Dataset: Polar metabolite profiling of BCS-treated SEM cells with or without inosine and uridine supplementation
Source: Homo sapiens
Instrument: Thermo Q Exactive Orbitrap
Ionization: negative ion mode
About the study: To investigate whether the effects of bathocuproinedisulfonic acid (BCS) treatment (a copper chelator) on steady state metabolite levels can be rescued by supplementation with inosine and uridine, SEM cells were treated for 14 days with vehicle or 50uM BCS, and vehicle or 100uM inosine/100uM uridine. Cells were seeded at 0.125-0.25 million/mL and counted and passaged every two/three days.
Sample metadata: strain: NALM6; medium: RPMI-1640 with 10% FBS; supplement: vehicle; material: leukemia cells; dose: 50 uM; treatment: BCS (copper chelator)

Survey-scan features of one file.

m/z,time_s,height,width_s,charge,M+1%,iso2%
145.032,458,6.5e5,11,-,-,-
181.995,458,5.9e5,15,-,-,-
319.031,458,5.9e5,28,-,-,-
401.057,458,5.5e5,21,-,-,-
320.051,458,3.1e5,33,-,-,-
178.976,458,2.8e5,22,-,-,-
144.967,459,1.4e6,9,-,-,-
247.046,459,9.6e5,32,-,-,-
132.869,459,7.6e5,29,-,-,-
92.928,459,7.4e5,15,-,-,-
382.965,459,6.4e5,25,-,-,-
155.036,459,5.6e5,17,-,-,-
165.097,459,4.8e5,13,-,-,-
187.026,459,4.0e5,21,-,-,-
88.012,459,3.7e5,23,-,-,-
223.046,459,3.3e5,26,-,-,-
152.997,459,3.3e5,28,-,-,-
165.036,460,9.7e5,8,-,-,-
83.014,460,8.8e5,26,-,-,-
217.036,460,5.8e5,22,-,-,-
94.925,460,5.2e5,11,-,-,-
231.063,460,5.1e5,14,-,-,-
175.044,460,4.2e5,16,-,-,-
216.037,460,4.1e5,20,-,-,-
223.000,460,3.3e5,11,-,-,-
578.949,460,3.2e5,16,-,-,-
285.025,460,2.7e5,46,-,-,-
217.049,460,2.6e5,23,-,-,-
201.052,461,1.6e6,13,-,-,-
215.057,461,9.4e5,13,-,-,-
125.026,461,8.8e5,15,-,-,-
196.987,461,8.6e5,15,-,-,-
123.063,461,5.5e5,8,-,-,-
369.085,461,4.8e5,9,-,-,-
262.065,461,4.3e5,36,-,-,-
327.057,461,3.7e5,13,-,-,-
329.073,461,3.6e5,9,-,-,-
207.052,461,3.0e5,16,-,-,-
114.999,461,2.2e5,14,-,-,-
175.036,462,1.6e6,13,-,-,-
357.068,462,1.5e6,11,-,-,-
277.056,462,1.4e6,37,-,-,-
391.088,462,1.3e6,11,-,-,-
201.022,462,1.3e6,13,-,-,-
228.010,462,6.8e5,19,-,-,-
183.007,462,6.1e5,18,-,-,-
310.067,462,6.1e5,16,-,-,-
175.045,462,6.1e5,6,-,-,-
272.089,462,5.8e5,30,-,-,-
200.026,462,3.5e5,13,-,-,-
191.038,462,3.4e5,10,-,-,-
210.034,462,3.3e5,25,-,-,-
201.018,462,3.3e5,22,-,-,-
72.943,462,3.3e5,5,-,-,-
141.032,462,3.2e5,10,-,-,-
134.896,462,3.0e5,18,-,-,-
199.026,462,2.1e5,15,-,-,-
278.998,463,1.8e6,15,-,-,-
275.041,463,7.9e5,17,-,-,-
293.051,463,5.3e5,15,-,-,-
269.014,463,4.7e5,9,-,-,-
253.057,463,4.1e5,11,-,-,-
183.014,463,4.1e5,7,-,-,-
162.840,463,3.9e5,24,-,-,-
137.026,463,3.4e5,8,-,-,-
331.088,463,3.2e5,5,-,-,-
291.072,463,3.1e5,29,-,-,-
185.010,463,2.7e5,9,-,-,-
242.991,463,2.1e5,11,-,-,-
366.057,465,1.4e6,14,-,-,-
235.046,465,1.2e6,31,-,-,-
244.023,465,7.6e5,22,-,-,-
178.033,465,6.0e5,18,-,-,-
124.989,465,5.3e5,22,-,-,-
199.806,465,4.1e5,16,-,-,-
295.067,465,3.8e5,21,-,-,-
274.057,465,3.2e5,11,-,-,-
362.993,465,3.1e5,9,-,-,-
383.064,466,1.8e6,18,1,14,-
175.086,466,1.5e6,16,-,-,-
174.963,466,1.3e6,9,-,-,-
390.036,466,1.1e6,32,-,-,-
278.002,466,5.9e5,13,-,-,-
324.065,466,4.6e5,23,-,-,-
163.062,466,3.0e5,16,-,-,-
245.007,466,2.7e5,11,-,-,-
586.993,466,2.7e5,9,-,-,-
141.021,466,2.6e5,25,-,-,-
564.952,466,2.5e5,16,-,-,-
348.062,467,1.6e6,23,-,-,-
175.089,467,1.2e6,11,-,-,-
340.060,467,7.2e5,20,-,-,-
144.970,467,6.6e5,6,-,-,-
233.067,467,6.6e5,21,-,-,-
263.041,467,6.6e5,14,-,-,-
381.084,467,6.0e5,14,-,-,-
382.067,467,5.0e5,16,-,-,-
363.074,467,3.9e5,23,-,-,-
138.016,467,3.6e5,11,-,-,-
272.944,467,3.4e5,12,-,-,-
699.085,467,2.3e5,14,-,-,-
127.041,467,2.1e5,9,-,-,-
151.982,467,1.9e5,15,-,-,-
136.864,467,1.4e5,15,-,-,-
346.056,468,1.7e6,17,-,-,-
402.014,468,1.1e6,10,1,20,-
439.090,468,6.6e5,14,-,-,-
185.987,468,6.3e5,38,-,-,-
343.042,468,4.8e5,14,-,-,-
451.090,468,3.3e5,16,-,-,-
260.992,468,2.8e5,15,-,-,-
441.088,468,2.7e5,16,-,-,-
409.063,468,2.6e5,12,-,-,-
448.019,468,2.4e5,9,-,-,-
259.977,468,2.0e5,12,-,-,-
159.031,468,1.7e5,12,-,-,-
246.020,468,1.7e5,8,-,-,-
432.024,469,8.1e5,10,1,15,-
193.036,469,3.6e5,22,-,-,-
465.069,469,3.6e5,17,-,-,-
379.032,469,2.7e5,12,-,-,-
380.052,469,2.5e5,12,-,-,-
438.094,469,2.4e5,10,-,-,-
126.021,469,2.1e5,15,-,-,-
408.047,469,1.5e5,10,-,-,-
257.988,469,1.3e5,7,-,-,-
71.014,470,1.5e6,9,-,-,-
212.003,470,5.2e5,13,-,-,-
249.062,470,4.7e5,20,-,-,-
409.079,470,2.3e5,9,-,-,-
276.987,470,2.3e5,13,-,-,-
320.062,470,2.2e5,12,-,-,-
410.960,470,2.1e5,12,-,-,-
122.992,470,2.0e5,13,-,-,-
421.079,470,1.8e5,6,-,-,-
178.993,470,1.5e5,10,-,-,-
391.052,470,1.3e5,10,-,-,-
128.984,470,1.3e5,12,-,-,-
331.047,472,4.0e5,22,-,-,-
171.007,472,3.5e5,12,-,-,-
270.946,472,3.2e5,12,-,-,-
141.982,472,2.8e5,20,-,-,-
351.074,472,2.0e5,10,-,-,-
137.008,472,1.8e5,8,-,-,-
453.088,472,1.8e5,10,-,-,-
379.088,472,1.7e5,8,-,-,-
578.029,472,1.2e5,7,-,-,-
563.949,473,9.9e5,24,-,-,-
495.079,473,3.8e5,33,-,-,-
100.040,473,3.0e5,21,-,-,-
460.078,473,2.3e5,12,-,-,-
226.939,473,2.1e5,8,-,-,-
256.996,473,2.0e5,7,-,-,-
318.096,473,1.9e5,12,-,-,-
167.990,473,1.7e5,13,-,-,-
144.032,473,1.4e5,12,-,-,-
483.080,473,1.3e5,9,-,-,-
378.073,473,1.2e5,10,-,-,-
334.076,474,9.5e5,33,-,-,-
383.985,474,9.0e5,10,-,-,-
449.074,474,7.9e5,21,-,-,-
698.081,474,7.6e5,16,-,-,-
254.951,474,4.7e5,13,-,-,-
256.949,474,4.5e5,15,-,-,-
179.057,474,3.4e5,14,-,-,-
297.153,474,2.8e5,17,-,-,-
148.995,474,2.0e5,10,-,-,-
320.965,474,1.6e5,12,-,-,-
461.074,475,8.6e5,15,1,22,-
576.031,475,5.5e5,16,-,-,-
419.064,475,5.4e5,15,-,-,-
407.063,475,5.0e5,16,-,-,-
251.077,475,4.7e5,10,-,-,-
700.079,475,3.3e5,15,-,-,-
377.073,475,2.4e5,16,-,-,-
166.056,475,2.4e5,13,-,-,-
281.470,475,1.8e5,10,-,-,-
418.067,475,1.8e5,9,-,-,-
118.016,475,1.1e5,10,-,-,-
662.103,476,1.8e6,12,1,28,-
540.053,476,1.4e6,12,1,16,-
335.062,476,1.1e6,15,-,-,-
417.048,476,2.7e5,12,-,-,-
161.047,476,2.7e5,13,-,-,-
318.052,477,6.2e5,44,-,-,-
167.000,477,4.6e5,9,-,-,-
389.053,477,2.4e5,12,-,-,-
264.072,477,2.2e5,10,-,-,-
333.067,477,2.1e5,10,-,-,-
279.072,477,1.8e5,10,-,-,-
215.978,477,1.4e5,9,-,-,-
127.053,478,1.8e6,10,-,-,-
232.984,478,5.6e5,12,-,-,-
146.047,478,4.8e5,11,-,-,-
445.043,478,4.0e5,8,-,-,-
87.045,478,2.6e5,8,-,-,-
212.076,478,2.2e5,9,-,-,-
136.042,478,1.9e5,10,-,-,-
177.041,478,1.9e5,12,-,-,-
333.027,478,1.4e5,10,-,-,-
447.059,478,1.1e5,9,-,-,-
165.020,480,7.7e5,7,-,-,-
346.046,480,6.7e5,13,-,-,-
479.085,480,5.4e5,7,-,-,-
287.041,480,4.1e5,16,-,-,-
361.022,480,2.9e5,13,-,-,-
122.026,480,2.8e5,54,-,-,-
123.010,480,2.7e5,15,-,-,-
787.120,480,2.4e5,5,-,-,-
226.019,480,2.4e5,15,-,-,-
303.967,480,2.2e5,7,-,-,-
619.098,480,1.9e5,6,-,-,-
497.095,480,1.7e5,14,-,-,-
234.981,480,1.6e5,13,-,-,-
429.048,481,1.4e6,8,-,-,-
408.059,481,1.2e6,16,-,-,-
838.139,481,8.3e5,17,-,-,-
409.099,481,7.0e5,37,-,-,-
218.068,481,4.2e5,7,-,-,-
390.048,481,4.1e5,8,-,-,-
108.013,481,3.9e5,13,-,-,-
433.043,481,3.6e5,5,-,-,-
507.079,481,2.4e5,14,-,-,-
109.042,481,2.3e5,8,-,-,-
175.045,482,8.0e5,3,-,-,-
392.052,482,6.4e5,8,-,-,-
231.062,482,4.8e5,5,-,-,-
110.026,482,3.7e5,14,-,-,-
189.005,483,9.3e5,38,-,-,-
203.021,483,8.9e5,13,-,-,-
421.062,483,8.5e5,9,-,-,-
499.050,484,1.1e6,11,-,-,-
80.965,484,9.5e5,25,-,-,-
437.020,484,6.6e5,10,-,-,-
83.014,485,1.5e6,7,-,-,-
79.957,485,8.3e5,6,-,-,-
174.992,486,1.9e6,13,-,-,-
501.216,486,1.3e6,26,-,-,-
570.998,486,1.3e6,19,-,-,-
174.981,486,1.0e6,11,-,-,-
322.022,488,1.7e6,30,-,-,-
271.004,488,1.5e6,21,-,-,-
88.988,488,8.6e5,14,-,-,-
339.200,488,5.7e5,7,-,-,-
212.999,489,1.7e6,30,-,-,-
174.780,489,1.3e6,31,-,-,-
303.465,489,8.6e5,18,-,-,-
125.008,490,8.9e5,11,-,-,-
173.925,491,1.5e6,34,-,-,-
176.137,492,1.7e6,32,-,-,-
389.013,492,1.2e6,26,-,-,-
487.200,492,1.2e6,10,-,-,-
311.169,492,1.1e6,19,-,-,-
73.029,493,1.2e6,30,-,-,-
139.005,493,8.4e5,9,-,-,-
84.993,493,6.3e5,10,-,-,-
393.013,494,1.3e6,22,-,-,-
152.990,496,1.1e6,14,-,-,-
117.009,497,1.4e6,24,-,-,-
131.036,498,1.9e6,32,-,-,-
175.076,499,1.8e6,13,-,-,-
361.047,499,1.6e6,22,-,-,-
175.271,499,1.4e6,29,-,-,-
174.977,499,1.1e6,13,-,-,-
117.021,499,6.3e5,6,-,-,-
176.091,500,1.1e6,14,-,-,-
197.983,501,1.2e6,14,-,-,-
72.993,501,8.2e5,25,-,-,-
175.067,503,1.7e6,8,-,-,-
409.099,503,1.3e6,13,-,-,-
334.076,504,8.4e5,14,-,-,-
483.105,505,7.2e5,6,-,-,-
311.169,506,8.2e5,52,-,-,-
102.056,508,1.0e6,10,-,-,-
175.051,509,1.7e6,13,-,-,-
152.061,509,1.0e6,11,-,-,-
535.075,509,6.1e5,8,-,-,-
278.060,511,8.8e5,36,-,-,-
322.050,511,4.8e5,11,-,-,-
190.037,512,1.2e6,41,-,-,-
247.046,512,1.2e6,22,-,-,-
395.064,512,9.9e5,38,-,-,-
219.052,512,8.4e5,8,-,-,-
291.036,512,5.3e5,11,-,-,-
391.087,513,9.9e5,10,-,-,-
169.015,513,7.5e5,17,-,-,-
305.051,514,1.7e6,36,-,-,-
74.025,514,1.2e6,17,-,-,-
124.000,514,1.2e6,45,-,-,-
628.071,514,6.9e5,8,-,-,-
396.998,515,1.5e6,14,-,-,-
174.042,515,1.4e6,16,-,-,-
392.064,515,5.1e5,8,-,-,-
551.069,515,4.9e5,28,-,-,-
407.063,516,7.8e5,10,-,-,-
189.005,516,6.5e5,15,-,-,-
287.041,516,5.4e5,13,-,-,-
197.983,516,5.2e5,14,-,-,-
334.076,516,5.0e5,8,-,-,-
177.041,516,4.7e5,8,-,-,-
515.232,516,4.7e5,14,-,-,-
175.091,517,1.7e6,8,-,-,-
309.019,517,1.5e6,13,-,-,-
489.069,517,9.5e5,32,-,-,-
261.061,517,7.6e5,38,-,-,-
139.005,517,6.8e5,8,-,-,-
106.997,517,5.2e5,13,-,-,-
226.997,517,4.3e5,20,-,-,-
100.012,517,2.9e5,11,-,-,-
104.036,519,1.3e6,14,-,-,-
507.079,519,8.4e5,15,-,-,-
369.056,519,8.0e5,17,-,-,-
108.005,519,4.3e5,7,-,-,-
140.037,519,2.8e5,74,-,-,-
154.016,520,1.4e6,62,-,-,-
525.036,520,6.4e5,11,-,-,-
141.021,520,4.6e5,14,-,-,-
366.068,520,4.3e5,13,-,-,-
233.031,520,3.6e5,7,-,-,-
154.002,520,3.5e5,6,-,-,-
95.980,520,3.3e5,9,-,-,-
155.994,521,1.3e6,15,-,-,-
86.001,521,7.2e5,22,-,-,-
78.958,521,5.2e5,16,-,-,-
137.042,522,9.2e5,14,-,-,-
174.961,522,7.3e5,11,-,-,-
244.059,522,5.9e5,23,-,-,-
98.967,522,3.9e5,41,-,-,-
393.067,522,3.0e5,9,-,-,-
131.025,522,2.3e5,10,-,-,-
251.024,523,1.0e6,14,-,-,-
398.005,523,3.4e5,7,-,-,-
199.991,523,3.3e5,20,-,-,-
212.964,523,2.7e5,10,-,-,-
198.986,523,2.4e5,13,-,-,-
569.013,524,1.9e6,10,1,31,-
261.073,524,1.2e6,15,-,-,-
132.032,524,1.0e6,16,-,-,-
167.990,524,4.1e5,39,-,-,-
345.058,524,4.0e5,16,-,-,-
558.064,524,2.9e5,6,-,-,-
349.058,524,2.5e5,25,-,-,-
678.075,525,5.5e5,11,-,-,-
370.985,525,3.0e5,16,-,-,-
530.104,525,2.7e5,13,-,-,-
355.024,527,1.4e6,14,-,-,-
369.020,527,1.1e6,17,-,-,-
335.062,527,8.8e5,14,-,-,-
152.997,527,3.2e5,11,-,-,-
363.057,528,8.9e5,18,-,-,-
475.066,528,8.5e5,18,-,-,-
371.019,528,6.3e5,11,-,-,-
278.998,528,5.3e5,28,-,-,-
460.078,528,5.2e5,30,-,-,-
354.028,528,4.3e5,17,-,-,-
607.938,528,2.5e5,26,-,-,-
535.074,528,2.0e5,9,-,-,-
78.959,529,1.6e6,9,-,-,-
431.076,529,9.1e5,22,-,-,-
248.984,529,4.7e5,17,-,-,-
88.004,529,4.2e5,89,-,-,-
350.048,529,3.4e5,18,-,-,-
200.998,529,3.3e5,129,-,-,-
377.073,529,2.3e5,20,-,-,-
192.989,529,2.2e5,11,-,-,-
229.012,530,4.4e5,13,-,-,-
425.016,530,3.1e5,18,-,-,-
175.077,530,2.2e5,16,-,-,-
210.983,530,2.1e5,12,-,-,-
296.021,531,4.9e5,16,-,-,-
205.036,531,4.4e5,15,-,-,-
319.048,531,3.0e5,23,-,-,-
317.032,531,2.0e5,7,-,-,-
275.041,532,1.1e6,33,-,-,-
453.088,532,7.6e5,18,-,-,-
619.098,532,7.5e5,14,-,-,-
477.069,532,5.5e5,25,-,-,-
263.041,532,2.9e5,20,-,-,-
109.042,532,2.7e5,7,-,-,-
381.981,532,2.6e5,26,-,-,-
407.083,532,2.4e5,18,-,-,-
487.099,532,2.4e5,14,-,-,-
273.006,532,1.9e5,22,-,-,-
105.020,533,1.1e6,25,-,-,-
423.078,533,4.6e5,15,-,-,-
389.012,533,2.6e5,8,-,-,-
229.036,533,2.5e5,21,-,-,-
449.074,533,2.1e5,14,-,-,-
496.082,533,2.0e5,10,-,-,-
405.067,533,2.0e5,12,-,-,-
329.052,533,1.9e5,17,-,-,-
461.074,535,1.7e6,33,1,23,-
83.014,535,1.0e6,10,-,-,-
339.200,535,5.2e5,45,-,-,-
337.056,535,4.8e5,14,-,-,-
159.031,535,3.5e5,22,-,-,-
200.025,535,2.5e5,16,-,-,-
326.187,535,2.2e5,12,-,-,-
357.027,535,2.2e5,11,-,-,-
177.005,535,1.8e5,8,-,-,-
